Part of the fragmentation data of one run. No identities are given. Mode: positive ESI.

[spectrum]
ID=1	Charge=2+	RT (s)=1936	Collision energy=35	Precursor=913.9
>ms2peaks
447.3;5% / 665.5;5% / 704.4;4%
722.4;31% / 723.5;9% / 774.2;9%
791.6;17% / 792.4;7% / 809.5;100%
810.6;27% / 869.6;5% / 870.5;4%
882.3;6% / 887.4;38% / 888.4;7%
891.2;7% / 892.2;6% / 896.0;37%
896.7;33% / 982.5;7% / 1000.4;39%
1001.5;16% / 1018.5;17% / 1019.5;5%
1035.7;10% / 1036.6;5% / 1087.5;7%
1105.6;6%

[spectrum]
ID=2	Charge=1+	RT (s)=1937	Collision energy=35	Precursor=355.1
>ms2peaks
267.1;100% / 284.9;14% / 337.0;8%

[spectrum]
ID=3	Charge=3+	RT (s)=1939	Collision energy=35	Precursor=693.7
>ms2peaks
522.1;19% / 536.0;78% / 629.5;18%
650.5;34% / 661.8;26% / 666.1;20%
670.6;38% / 675.2;74% / 676.2;88%
679.1;32% / 680.7;40% / 681.9;41%
684.3;76% / 740.4;20% / 770.1;23%
834.5;18% / 836.6;35% / 844.6;32%
869.2;23% / 878.3;100% / 949.8;21%
962.9;32% / 963.7;25% / 982.7;22%
991.9;57% / 1009.7;42% / 1070.6;72%
1339.8;22%

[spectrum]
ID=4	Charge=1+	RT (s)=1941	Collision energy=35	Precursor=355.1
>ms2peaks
267.0;100% / 284.9;18% / 337.1;7%
339.1;5%

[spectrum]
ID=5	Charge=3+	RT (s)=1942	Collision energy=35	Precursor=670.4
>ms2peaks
367.2;6% / 533.0;10% / 577.2;18%
583.6;4% / 638.3;7% / 648.4;5%
651.4;5% / 652.3;15% / 653.3;4%
658.1;8% / 660.6;7% / 661.5;8%
712.0;47% / 799.1;100% / 821.8;5%
884.0;10% / 1070.6;7%

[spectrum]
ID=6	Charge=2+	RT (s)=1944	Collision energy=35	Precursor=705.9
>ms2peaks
497.0;15% / 532.3;22% / 533.1;16%
537.4;15% / 546.6;20% / 563.8;24%
590.1;16% / 591.2;15% / 594.9;23%
604.0;84% / 636.4;48% / 638.6;21%
644.8;18% / 647.4;58% / 656.5;21%
674.0;24% / 682.4;15% / 683.2;44%
683.9;17% / 685.2;14% / 687.2;60%
688.1;100% / 689.2;23% / 696.0;46%
697.1;41% / 978.6;31% / 989.7;20%
1206.9;14%

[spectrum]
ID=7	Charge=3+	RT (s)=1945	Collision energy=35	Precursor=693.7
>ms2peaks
297.4;29% / 496.4;24% / 523.4;20%
536.0;58% / 620.3;20% / 629.3;32%
650.5;29% / 661.3;23% / 667.8;26%
670.3;36% / 671.2;23% / 675.2;100%
676.4;77% / 680.8;30% / 681.9;50%
683.7;23% / 684.4;57% / 836.6;36%
844.6;22% / 869.1;22% / 878.1;67%
949.7;29% / 963.0;47% / 967.4;28%
991.8;45% / 1009.6;44% / 1070.5;56%
1339.8;22%

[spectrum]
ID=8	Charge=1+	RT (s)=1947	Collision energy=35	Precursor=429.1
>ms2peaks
319.1;5% / 341.0;100% / 358.6;11%
410.4;9% / 411.2;10%

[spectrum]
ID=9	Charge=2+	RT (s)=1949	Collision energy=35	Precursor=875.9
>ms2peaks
262.2;20% / 377.2;55% / 476.5;16%
547.4;75% / 660.5;40% / 678.3;16%
695.4;22% / 744.9;38% / 773.6;33%
844.0;23% / 858.7;22% / 978.6;14%
1056.6;100% / 1074.6;15% / 1091.5;15%
1170.1;13% / 1170.8;19% / 1186.9;12%
1187.8;21% / 1204.6;45% / 1258.7;12%
1275.6;33% / 1284.7;11% / 1341.8;30%
1356.8;14% / 1357.8;14% / 1374.7;64%
1489.9;11%

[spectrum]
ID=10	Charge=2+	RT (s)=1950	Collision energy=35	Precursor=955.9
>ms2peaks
447.3;24% / 633.5;14% / 690.5;46%
691.6;8% / 730.4;12% / 777.5;100%
778.5;16% / 890.0;9% / 890.7;23%
891.6;9% / 938.1;18% / 938.7;18%
1003.6;20% / 1116.5;34% / 1117.5;10%
1134.5;26% / 1135.6;9% / 1163.7;24%
1164.8;9% / 1203.6;13% / 1221.6;15%
1292.7;13% / 1446.7;12% / 1450.8;26%
1452.0;14% / 1464.7;17% / 1465.8;10%
1521.7;15%

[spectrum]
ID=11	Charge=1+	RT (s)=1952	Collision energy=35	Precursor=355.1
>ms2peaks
267.0;100% / 284.8;17% / 337.2;9%
339.1;4%

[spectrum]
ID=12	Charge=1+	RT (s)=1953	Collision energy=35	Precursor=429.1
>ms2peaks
319.0;5% / 341.1;100% / 358.1;6%
358.9;6% / 410.2;6% / 411.1;9%

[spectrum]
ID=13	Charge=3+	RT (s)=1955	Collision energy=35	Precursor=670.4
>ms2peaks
367.3;4% / 395.2;6% / 533.2;13%
555.5;4% / 577.3;15% / 583.1;5%
589.8;7% / 625.6;4% / 633.9;7%
635.1;5% / 650.3;6% / 651.5;8%
652.2;26% / 653.2;9% / 658.5;6%
659.5;6% / 660.8;8% / 661.6;11%
712.0;54% / 712.7;5% / 783.4;4%
799.1;100% / 821.5;5% / 860.7;6%
884.1;15% / 1070.6;10%

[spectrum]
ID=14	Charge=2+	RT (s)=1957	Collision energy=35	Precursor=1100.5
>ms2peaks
485.3;49% / 583.4;13% / 648.4;100%
761.6;15% / 815.4;16% / 833.4;13%
848.5;21% / 962.6;15% / 1076.6;12%
1082.6;14% / 1083.2;19% / 1253.7;14%
1352.8;14% / 1367.8;57% / 1530.7;34%
1534.8;33% / 1535.8;12% / 1552.7;64%
1553.8;12% / 1617.8;81% / 1688.9;47%
1697.7;13% / 1698.8;14% / 1715.8;69%
1716.9;19% / 1788.0;13% / 1878.9;60%
1880.0;12%

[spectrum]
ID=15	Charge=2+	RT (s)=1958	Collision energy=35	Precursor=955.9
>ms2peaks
447.4;19% / 633.6;13% / 690.4;43%
730.4;11% / 777.4;100% / 888.8;9%
890.7;30% / 906.8;7% / 912.5;8%
920.4;6% / 933.3;8% / 937.3;14%
938.0;35% / 938.7;18% / 1003.6;21%
1116.5;34% / 1134.5;27% / 1163.9;16%
1203.6;12% / 1221.5;13% / 1278.4;8%
1292.7;18% / 1393.7;13% / 1446.7;11%
1450.9;34% / 1464.7;21% / 1521.8;17%
1737.0;9%

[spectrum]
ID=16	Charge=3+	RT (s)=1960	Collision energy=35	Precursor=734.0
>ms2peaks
485.3;23% / 512.3;38% / 583.4;19%
648.4;77% / 668.3;33% / 684.4;15%
711.6;30% / 712.6;18% / 715.5;24%
716.4;76% / 717.5;23% / 720.6;13%
722.4;19% / 724.8;18% / 757.1;20%
761.6;15% / 766.0;20% / 767.9;41%
776.9;31% / 800.7;20% / 809.4;47%
836.0;28% / 845.1;100% / 858.6;25%
885.7;18% / 894.5;25% / 939.9;22%
1034.8;16%

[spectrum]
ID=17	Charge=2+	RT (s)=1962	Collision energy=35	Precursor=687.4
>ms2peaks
362.2;11% / 506.9;7% / 560.5;8%
572.3;4% / 586.9;8% / 667.4;9%
668.6;7% / 669.6;17% / 802.5;12%
824.4;5% / 1012.7;100% / 1140.7;6%

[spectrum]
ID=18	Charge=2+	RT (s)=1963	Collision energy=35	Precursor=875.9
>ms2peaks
262.2;40% / 377.3;67% / 476.4;36%
547.4;96% / 632.6;27% / 660.6;47%
695.4;31% / 711.8;42% / 741.6;100%
745.2;83% / 773.6;40% / 844.2;33%
854.8;29% / 857.9;71% / 858.6;83%
864.0;24% / 1012.7;25% / 1056.6;99%
1057.7;49% / 1095.8;36% / 1170.7;33%
1187.6;37% / 1204.5;47% / 1205.5;27%
1275.7;34% / 1341.8;29% / 1374.6;91%
1375.8;40%

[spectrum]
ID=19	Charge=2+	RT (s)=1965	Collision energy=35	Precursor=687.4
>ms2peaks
344.1;5% / 362.2;10% / 506.9;8%
560.5;8% / 587.0;9% / 667.4;8%
668.5;4% / 669.4;12% / 802.6;13%
1012.7;100% / 1140.6;5%

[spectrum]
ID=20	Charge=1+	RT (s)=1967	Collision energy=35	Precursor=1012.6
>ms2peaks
453.4;20% / 507.3;11% / 522.3;10%
524.4;11% / 536.5;10% / 550.4;30%
560.3;27% / 567.4;19% / 621.5;17%
638.6;20% / 648.7;22% / 649.4;51%
666.4;100% / 689.7;13% / 734.5;11%
751.6;9% / 753.7;12% / 762.0;13%
762.6;25% / 779.6;41% / 802.5;22%
849.6;14% / 866.7;16% / 884.7;13%
984.4;10% / 993.8;55% / 994.7;63%
995.7;24%

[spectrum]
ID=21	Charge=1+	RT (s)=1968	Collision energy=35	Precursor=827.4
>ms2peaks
377.3;23% / 378.3;5% / 476.2;18%
525.3;4% / 573.2;4% / 591.3;13%
614.4;17% / 639.3;5% / 693.4;5%
710.4;6% / 720.4;7% / 721.3;44%
738.4;100% / 792.4;6% / 809.3;22%

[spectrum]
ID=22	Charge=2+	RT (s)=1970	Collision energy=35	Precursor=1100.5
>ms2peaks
485.4;31% / 512.2;16% / 648.4;100%
761.5;25% / 815.5;19% / 848.7;20%
962.7;22% / 1029.7;15% / 1073.9;19%
1081.3;15% / 1082.7;62% / 1083.7;25%
1253.8;15% / 1367.7;37% / 1368.8;18%
1439.6;20% / 1530.9;28% / 1534.7;39%
1552.7;45% / 1553.7;23% / 1618.0;64%
1618.8;18% / 1688.5;15% / 1689.2;26%
1715.8;75% / 1717.1;23% / 1878.9;68%
1880.1;31%

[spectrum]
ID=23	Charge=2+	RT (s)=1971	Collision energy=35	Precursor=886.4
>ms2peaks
513.3;6% / 697.6;6% / 714.5;11%
741.5;5% / 774.0;7% / 796.4;12%
799.6;7% / 808.1;47% / 813.3;15%
839.7;7% / 842.6;11% / 843.3;100%
844.6;8% / 845.6;6% / 855.1;12%
855.7;7% / 867.5;16% / 868.5;18%
869.3;10% / 901.9;5% / 942.4;7%
959.5;48% / 1031.3;10% / 1058.6;39%
1123.8;47% / 1124.5;21% / 1244.6;27%
1315.8;6%

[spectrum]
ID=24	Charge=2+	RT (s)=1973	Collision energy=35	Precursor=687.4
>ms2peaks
347.2;4% / 362.1;11% / 506.9;8%
560.4;8% / 586.9;9% / 667.4;8%
668.5;5% / 669.6;13% / 802.5;13%
1012.7;100% / 1013.8;6% / 1140.7;6%

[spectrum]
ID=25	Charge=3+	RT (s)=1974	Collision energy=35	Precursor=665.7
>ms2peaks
367.3;6% / 395.0;6% / 528.5;9%
712.2;51% / 783.7;5% / 792.3;100%
877.4;17%

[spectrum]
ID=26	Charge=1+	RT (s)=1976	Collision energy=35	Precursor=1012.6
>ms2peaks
453.3;22% / 520.4;8% / 522.4;9%
524.3;9% / 536.2;12% / 550.4;26%
560.5;24% / 567.5;16% / 621.5;12%
638.5;23% / 649.3;59% / 666.5;100%
689.5;12% / 734.6;14% / 736.4;8%
751.6;16% / 753.4;8% / 762.0;14%
762.7;23% / 779.5;41% / 802.6;15%
848.5;10% / 849.5;13% / 866.6;17%
884.6;11% / 993.8;15% / 994.7;48%
995.7;26%

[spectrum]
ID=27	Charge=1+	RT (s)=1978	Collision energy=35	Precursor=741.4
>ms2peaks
386.3;4% / 435.3;4% / 453.3;7%
471.4;6% / 497.4;5% / 531.4;5%
550.4;4% / 567.5;8% / 584.4;4%
585.4;5% / 663.7;4% / 664.6;9%
681.5;19% / 690.6;5% / 706.6;11%
707.5;18% / 722.8;8% / 723.6;33%
724.5;100%

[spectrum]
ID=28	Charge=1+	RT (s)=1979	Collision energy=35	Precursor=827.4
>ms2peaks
377.2;19% / 378.1;7% / 476.4;14%
573.2;6% / 591.3;14% / 614.5;16%
710.4;5% / 713.3;4% / 720.8;14%
721.5;34% / 738.3;100% / 778.2;8%
779.3;6% / 791.0;9% / 792.2;7%
795.2;4% / 797.2;5% / 798.4;6%
805.1;5% / 807.5;6% / 808.6;20%
809.5;43% / 810.6;8%

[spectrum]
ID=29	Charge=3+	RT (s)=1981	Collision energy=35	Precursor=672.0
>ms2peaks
367.2;6% / 395.1;7% / 712.2;35%
801.8;100% / 886.7;16%

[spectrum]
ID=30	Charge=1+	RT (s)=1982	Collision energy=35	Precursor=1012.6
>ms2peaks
324.2;8% / 407.2;9% / 453.4;21%
456.2;10% / 522.3;13% / 536.3;13%
550.3;35% / 560.5;28% / 567.5;16%
621.4;19% / 638.4;23% / 648.3;13%
649.3;57% / 665.9;13% / 666.5;100%
689.4;13% / 734.5;16% / 751.7;13%
762.6;36% / 779.5;54% / 802.6;19%
848.5;11% / 849.5;17% / 866.5;20%
884.7;10% / 993.6;14% / 994.6;64%
995.7;30%

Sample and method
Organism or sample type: Homo sapiens
Mass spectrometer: Thermo LTQ XL
Preparation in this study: Sweat pooled, frozen, lyophilized; SDS-PAGE in 2 gels (175 ug peptides or 2 ug protein), slices excised, in-gel digested, reversed-phase nanoLC-MS/MS (Easy-Spray PepMap) on LTQ XL.
This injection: method: gel loaded with 2ug_Protein; treatment: exercise on treadmill; fraction: gel slice M; material: sweat
Dataset: The in-gel proteomic characterization of exercise-induced sweat - (part III)
Repository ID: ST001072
